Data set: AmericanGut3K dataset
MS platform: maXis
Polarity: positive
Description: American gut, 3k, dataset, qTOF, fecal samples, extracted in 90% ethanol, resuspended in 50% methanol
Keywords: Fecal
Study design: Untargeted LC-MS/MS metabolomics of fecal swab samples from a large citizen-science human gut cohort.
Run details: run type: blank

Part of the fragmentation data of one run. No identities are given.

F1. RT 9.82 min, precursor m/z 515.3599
abundant [>50%]: 515.352 | low abundance [<10%]: 512.508; 469.316; 507.021; 513.372; 142.174; 222.985; 282.181; 474.930; 513.274; 216.927; 513.332; 239.089; 512.333; 513.512; 302.305; 350.966; 485.461; 365.088; 512.388; 158.962; 314.978; 357.148; 427.278; 472.996; 497.989; 284.174; 222.958

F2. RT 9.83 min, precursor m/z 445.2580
abundant [>50%]: 443.328 | less abundant [10-50%]: 443.296; 399.244; 400.242; 158.960; 207.014; 229.083; 206.894; 227.993; 288.002; 381.189; 306.276; 341.200; 82.945; 272.965; 357.140; 443.205; 343.217; 389.313

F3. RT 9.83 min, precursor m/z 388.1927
abundant [>50%]: 341.194 | less abundant [10-50%]: 386.258; 342.197; 181.953; 353.811; 256.272; 372.231; 386.210; 164.923; 318.897; 220.092; 238.154; 341.963

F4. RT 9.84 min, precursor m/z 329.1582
abundant [>50%]: 329.158 | less abundant [10-50%]: 283.151; 83.085 | low abundance [<10%]: 80.955; 237.224; 90.978; 187.114; 125.077; 128.105; 158.965; 163.007; 327.175; 173.997; 181.079; 271.118

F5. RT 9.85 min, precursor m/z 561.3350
abundant [>50%]: 559.385; 559.523 | less abundant [10-50%]: 282.280; 310.311; 515.313 | low abundance [<10%]: 457.283; 287.151; 177.168; 295.112; 269.027; 415.232; 308.955; 479.324; 501.008; 519.289; 559.460; 544.463; 394.996; 353.247; 377.184; 517.825; 541.374; 445.262; 559.325; 473.268; 559.046; 547.294; 332.197

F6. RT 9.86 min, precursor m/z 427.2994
abundant [>50%]: 427.305 | less abundant [10-50%]: 90.977 | low abundance [<10%]: 175.047; 189.016; 103.040; 87.977; 425.281; 425.221; 357.010; 239.949; 367.355; 263.235; 424.438; 242.304

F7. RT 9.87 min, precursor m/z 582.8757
abundant [>50%]: 582.870 | less abundant [10-50%]: 283.284; 537.568; 81.034; 515.365; 522.871; 421.291; 190.892; 527.362; 80.948; 265.160; 579.559; 87.048; 177.115; 326.983; 117.092; 135.119; 285.176; 295.279; 181.951; 233.177; 273.267; 341.193; 475.815; 563.553; 566.544; 579.867; 299.319

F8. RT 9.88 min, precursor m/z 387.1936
abundant [>50%]: 387.199 | less abundant [10-50%]: 385.256 | low abundance [<10%]: 341.194; 271.119; 168.077; 216.940; 133.086; 181.948; 294.308; 340.187; 315.223; 300.142; 300.954; 337.011; 299.147; 220.024; 226.946; 338.335; 98.987; 308.166

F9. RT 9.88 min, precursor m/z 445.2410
abundant [>50%]: 445.241 | less abundant [10-50%]: 443.297; 443.334; 399.238 | low abundance [<10%]: 339.698; 281.053; 327.215; 219.042; 277.058; 371.232; 399.273; 107.966; 203.181; 80.952; 187.028; 341.189; 335.129; 411.067; 140.071; 225.035; 407.330

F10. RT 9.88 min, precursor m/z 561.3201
abundant [>50%]: 561.322; 559.381 | less abundant [10-50%]: 559.517; 158.965; 515.321 | low abundance [<10%]: 559.478; 516.317; 153.053; 491.737; 281.301; 87.045; 365.307; 233.190; 443.311; 365.174; 494.979; 253.153; 458.275; 282.248; 446.238; 198.998; 509.880; 203.934; 380.994; 310.313; 471.215; 499.087; 517.317

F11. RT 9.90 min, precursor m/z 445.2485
abundant [>50%]: 443.297 | less abundant [10-50%]: 443.353; 399.233; 209.137; 443.258; 226.964; 107.966; 430.089; 269.208; 80.943; 133.090; 253.087; 379.010; 387.187; 299.133; 280.056; 401.152; 400.242 | low abundance [<10%]: 442.306; 341.189; 382.982; 385.344; 229.952; 443.399

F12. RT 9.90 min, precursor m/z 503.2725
abundant [>50%]: 501.319; 457.276; 353.240; 335.222 | less abundant [10-50%]: 418.990; 500.367; 501.357; 81.071; 350.922; 87.045; 352.896; 134.996; 363.274; 158.965; 400.229; 473.699; 155.105; 201.117; 346.206; 264.203; 336.983

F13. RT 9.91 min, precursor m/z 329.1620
abundant [>50%]: 158.966; 327.211; 203.074; 177.115 | less abundant [10-50%]: 283.143; 312.334; 284.811; 299.696; 270.953; 82.947

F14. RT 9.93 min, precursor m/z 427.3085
abundant [>50%]: 427.305 | less abundant [10-50%]: 90.977 | low abundance [<10%]: 349.219; 409.302; 336.286; 205.044; 290.957; 88.081; 179.062; 424.278; 184.889; 258.890; 382.325; 262.888; 386.968; 137.129

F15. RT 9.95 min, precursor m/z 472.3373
abundant [>50%]: 472.333 | less abundant [10-50%]: 273.248; 415.205; 282.202; 177.114; 137.009; 426.220; 138.983; 433.011; 114.976; 190.156; 427.379; 338.882; 90.976; 285.166; 305.101

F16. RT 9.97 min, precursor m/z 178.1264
abundant [>50%]: 178.123 | less abundant [10-50%]: 119.053 | low abundance [<10%]: 128.601

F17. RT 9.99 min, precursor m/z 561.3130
abundant [>50%]: 559.513; 559.384 | less abundant [10-50%]: 310.313; 515.341; 558.403; 516.328; 282.280; 559.315 | low abundance [<10%]: 165.928; 415.226; 515.315; 201.096; 226.948; 458.271; 162.911; 258.896; 559.456; 421.303; 390.796; 199.070; 476.280; 203.182; 206.109; 517.303; 557.503; 391.728; 457.278; 519.977

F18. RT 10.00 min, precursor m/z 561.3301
abundant [>50%]: 561.326; 559.384 | less abundant [10-50%]: 559.516; 515.317 | low abundance [<10%]: 310.310; 190.978; 458.283; 512.052; 282.292; 333.200; 513.369; 558.366; 209.119; 361.246; 425.052; 447.320; 392.245; 544.082; 121.101; 475.886; 516.329; 445.240; 513.018; 422.886; 550.574; 123.045; 197.085; 517.332

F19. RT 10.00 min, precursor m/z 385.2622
abundant [>50%]: 385.258; 383.275 | less abundant [10-50%]: 341.193; 218.968; 80.948; 118.970 | low abundance [<10%]: 237.193; 338.340; 216.922; 158.963; 364.879; 214.174; 338.834; 133.979; 161.080; 82.936; 383.156; 218.914; 320.006; 338.306

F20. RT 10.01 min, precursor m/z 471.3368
abundant [>50%]: 471.330 | low abundance [<10%]: 80.950; 385.000; 468.988; 469.204; 141.169; 467.365; 410.975; 224.977; 469.404; 252.963; 468.341; 217.078; 401.904; 426.751; 218.935; 466.545; 318.960; 353.256; 137.128; 304.032; 238.953; 242.282; 193.908; 304.982; 381.323; 423.326; 469.298

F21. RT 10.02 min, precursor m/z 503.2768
abundant [>50%]: 457.279; 501.367 | less abundant [10-50%]: 458.282; 183.069; 233.173; 163.006; 207.098; 388.854; 399.140; 203.997; 366.976; 460.988; 333.125; 360.327; 415.227; 454.942; 455.369; 500.147

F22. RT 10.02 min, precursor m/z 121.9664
abundant [>50%]: 121.967 | less abundant [10-50%]: 122.099 | low abundance [<10%]: 122.071

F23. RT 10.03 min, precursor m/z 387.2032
abundant [>50%]: 387.200 | less abundant [10-50%]: 385.261; 341.193; 385.293 | low abundance [<10%]: 342.199; 343.111; 83.054; 340.315; 158.034; 180.895; 254.960; 258.225; 251.159; 221.022; 316.951

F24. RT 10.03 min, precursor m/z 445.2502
abundant [>50%]: 443.329; 443.289 | less abundant [10-50%]: 400.242; 182.961; 217.012; 399.224; 90.978; 144.090; 304.978; 424.896; 375.232; 376.939; 442.729; 312.273; 401.967; 393.065; 377.009; 389.260

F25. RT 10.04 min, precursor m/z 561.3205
abundant [>50%]: 561.327; 559.380 | less abundant [10-50%]: 559.524; 515.318; 310.321 | low abundance [<10%]: 516.318; 282.282; 107.967; 204.988; 226.957; 80.948; 194.826; 443.026; 370.196; 430.390; 457.288; 397.143; 299.306; 457.210; 391.248; 421.212; 203.106; 294.959; 309.329; 446.346; 89.061; 158.967; 357.185

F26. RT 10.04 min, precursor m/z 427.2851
abundant [>50%]: 90.978; 191.111; 386.987; 226.925; 383.263; 258.080; 425.516 | less abundant [10-50%]: 268.150; 371.183; 408.335; 188.968

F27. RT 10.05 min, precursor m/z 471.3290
abundant [>50%]: 471.329 | low abundance [<10%]: 121.064; 376.221; 425.317; 185.894; 309.818; 387.196; 432.999; 351.269; 389.000; 469.362; 123.118; 283.171; 325.979

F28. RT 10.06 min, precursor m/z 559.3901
abundant [>50%]: 559.383 | less abundant [10-50%]: 87.046; 515.318 | low abundance [<10%]: 339.381; 557.345; 484.351; 521.236; 233.911; 557.401; 325.098; 203.131; 243.290; 322.969; 556.382; 269.995; 297.201; 223.046; 519.262; 538.334; 556.335; 292.272; 312.298; 354.979; 557.435; 175.038; 415.240; 226.112; 448.998

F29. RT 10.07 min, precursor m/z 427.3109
abundant [>50%]: 90.977; 425.224; 190.892; 219.204; 258.069; 368.212; 399.305; 291.016; 188.909; 251.020; 299.149; 267.077; 425.163; 179.153 | less abundant [10-50%]: 187.103; 257.258; 363.807; 425.481; 353.106

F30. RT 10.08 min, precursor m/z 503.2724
abundant [>50%]: 457.276; 501.391 | less abundant [10-50%]: 437.195; 226.954; 334.975; 416.994; 233.015; 320.986; 463.881; 499.991; 436.981; 501.271; 228.951; 241.834; 496.840; 204.131; 241.095; 269.810; 443.316; 501.316; 147.113; 165.008; 411.260; 500.478; 339.153; 447.975; 341.206; 132.983

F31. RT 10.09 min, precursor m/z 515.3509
abundant [>50%]: 513.393; 256.271 | less abundant [10-50%]: 179.080; 504.312; 469.308; 380.992; 226.951; 269.133; 513.518; 194.128; 287.110; 345.138; 190.900; 512.510; 283.171; 318.873; 327.187; 477.819; 512.489; 362.179; 423.288

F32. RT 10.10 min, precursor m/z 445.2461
abundant [>50%]: 445.241 | less abundant [10-50%]: 443.304; 399.234; 443.339 | low abundance [<10%]: 443.266; 277.915; 216.920; 340.944; 399.267; 107.968; 150.132; 90.979; 377.225; 377.263; 425.311; 425.850; 426.981

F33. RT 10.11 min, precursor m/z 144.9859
abundant [>50%]: 121.967 | less abundant [10-50%]: 144.983; 131.962

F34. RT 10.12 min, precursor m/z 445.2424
abundant [>50%]: 445.241 | less abundant [10-50%]: 443.336; 399.235; 443.301 | low abundance [<10%]: 90.978; 257.077; 165.097; 215.075; 109.135; 287.099; 341.192; 443.433; 107.967; 235.020; 429.130; 371.226; 426.983

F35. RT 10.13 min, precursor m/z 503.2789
abundant [>50%]: 503.283 | less abundant [10-50%]: 501.328 | low abundance [<10%]: 501.382; 501.193; 80.949; 457.282; 335.263; 276.967; 376.940; 135.003; 254.985; 445.326; 264.950; 282.195; 458.275; 297.172; 362.135; 385.914; 435.220; 87.055; 130.994; 184.892; 216.922; 415.213; 466.973; 89.971; 172.048; 319.215

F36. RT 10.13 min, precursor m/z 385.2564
abundant [>50%]: 385.255; 383.277 | less abundant [10-50%]: 341.193; 383.320; 254.953; 322.313; 383.159; 383.194; 347.793; 285.182; 330.338; 283.148; 341.156 | low abundance [<10%]: 200.859; 312.112; 325.130; 338.234; 348.772; 90.978; 342.192; 366.198; 368.865

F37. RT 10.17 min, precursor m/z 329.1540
abundant [>50%]: 329.159 | less abundant [10-50%]: 90.978 | low abundance [<10%]: 283.153; 230.886; 327.261; 118.964; 263.896; 285.161; 284.982; 213.056; 268.239; 264.876

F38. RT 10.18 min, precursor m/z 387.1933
abundant [>50%]: 385.258; 385.293 | less abundant [10-50%]: 341.191; 283.152; 241.277; 318.999; 385.326; 184.893; 344.198; 302.997; 317.003; 322.983; 342.199 | low abundance [<10%]: 304.980; 341.158

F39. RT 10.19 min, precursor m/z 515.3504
abundant [>50%]: 515.356 | low abundance [<10%]: 316.204; 435.059; 346.986; 363.778; 353.230; 254.117; 427.266; 512.503; 246.059; 422.100; 345.244; 133.087; 176.108; 327.198; 246.974; 466.975; 513.514

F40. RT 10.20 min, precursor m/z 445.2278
abundant [>50%]: 443.300; 443.335; 399.231 | less abundant [10-50%]: 443.190; 107.965; 220.067; 254.142; 428.951; 82.947; 407.169; 372.229; 374.948; 226.929; 405.020; 181.027; 375.023

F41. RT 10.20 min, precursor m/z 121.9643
abundant [>50%]: 121.966 | low abundance [<10%]: 96.950

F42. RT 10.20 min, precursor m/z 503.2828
abundant [>50%]: 503.282 | less abundant [10-50%]: 501.327 | low abundance [<10%]: 399.253; 458.276; 463.062; 499.392; 107.085; 184.890; 443.345; 450.419; 457.279; 357.119; 433.015; 500.389; 320.869; 335.214; 501.251; 86.094; 336.986; 487.287; 270.896; 412.280; 501.373; 179.114; 275.128; 289.142; 457.961; 336.071

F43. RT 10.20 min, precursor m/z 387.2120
abundant [>50%]: 385.259; 341.192; 385.294 | less abundant [10-50%]: 343.213; 333.075; 82.945; 346.251; 123.081; 140.043; 183.057; 253.108; 265.076; 222.975; 218.913; 220.962; 97.103; 216.934

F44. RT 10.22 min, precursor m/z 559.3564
abundant [>50%]: 87.044; 557.367; 515.324; 477.956 | less abundant [10-50%]: 224.076; 556.439; 380.911; 107.964; 373.347; 189.014; 222.975; 299.062; 391.874; 168.070; 324.958; 543.363; 158.131; 308.205; 348.906; 447.154; 305.088; 516.333; 519.436; 525.280; 556.396; 423.013; 499.392; 556.667

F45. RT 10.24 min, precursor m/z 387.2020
abundant [>50%]: 387.200 | less abundant [10-50%]: 385.253 | low abundance [<10%]: 341.202; 372.127; 384.370; 202.004; 213.094; 133.089; 218.908; 321.245; 316.985; 190.904; 222.982; 327.003; 216.924; 341.969; 329.153; 339.054; 174.821

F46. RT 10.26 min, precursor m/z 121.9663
abundant [>50%]: 121.966 | less abundant [10-50%]: 122.096 | low abundance [<10%]: 121.090; 122.075

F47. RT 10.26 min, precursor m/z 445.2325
abundant [>50%]: 443.322; 399.233 | less abundant [10-50%]: 443.254; 121.068; 200.952; 371.235; 341.194; 175.032; 131.073; 216.924; 427.131; 408.237; 388.249; 442.227; 356.736

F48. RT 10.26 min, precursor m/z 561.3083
abundant [>50%]: 559.376 | less abundant [10-50%]: 559.521; 515.316 | low abundance [<10%]: 282.274; 190.973; 227.193; 458.275; 158.959; 355.181; 198.019; 377.978; 413.201; 459.295; 558.379; 299.150; 329.194; 479.316; 177.110; 429.165; 516.318; 200.065; 304.969; 311.317; 520.127; 415.204; 451.265; 246.886; 457.282

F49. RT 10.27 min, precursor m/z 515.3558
abundant [>50%]: 515.358 | low abundance [<10%]: 283.257; 513.340; 257.266; 451.305; 430.171; 451.229; 444.169; 264.094; 244.122; 445.004; 256.263; 241.016; 447.003; 513.229; 341.315; 349.212; 294.971; 427.271; 411.268; 473.272; 455.176; 362.981; 469.358; 494.881

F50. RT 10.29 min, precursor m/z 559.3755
abundant [>50%]: 559.378 | less abundant [10-50%]: 515.325; 557.460; 87.045; 411.268; 556.445; 400.903; 196.864; 515.003 | low abundance [<10%]: 552.309; 332.720; 422.698; 279.187; 88.047; 180.110; 556.382; 557.363; 90.979; 469.302; 225.108; 317.287; 226.930; 254.989; 294.917; 391.915; 514.374; 556.295; 557.566

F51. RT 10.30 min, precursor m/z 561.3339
abundant [>50%]: 561.326; 559.379 | less abundant [10-50%]: 559.516; 282.278; 310.312 | low abundance [<10%]: 516.288; 394.944; 469.307; 226.956; 559.653; 258.960; 123.113; 199.087; 391.140; 457.225; 326.938; 558.287; 437.196; 283.285; 505.211; 304.958; 405.224; 559.575; 277.060; 418.985; 478.983; 90.979; 268.966
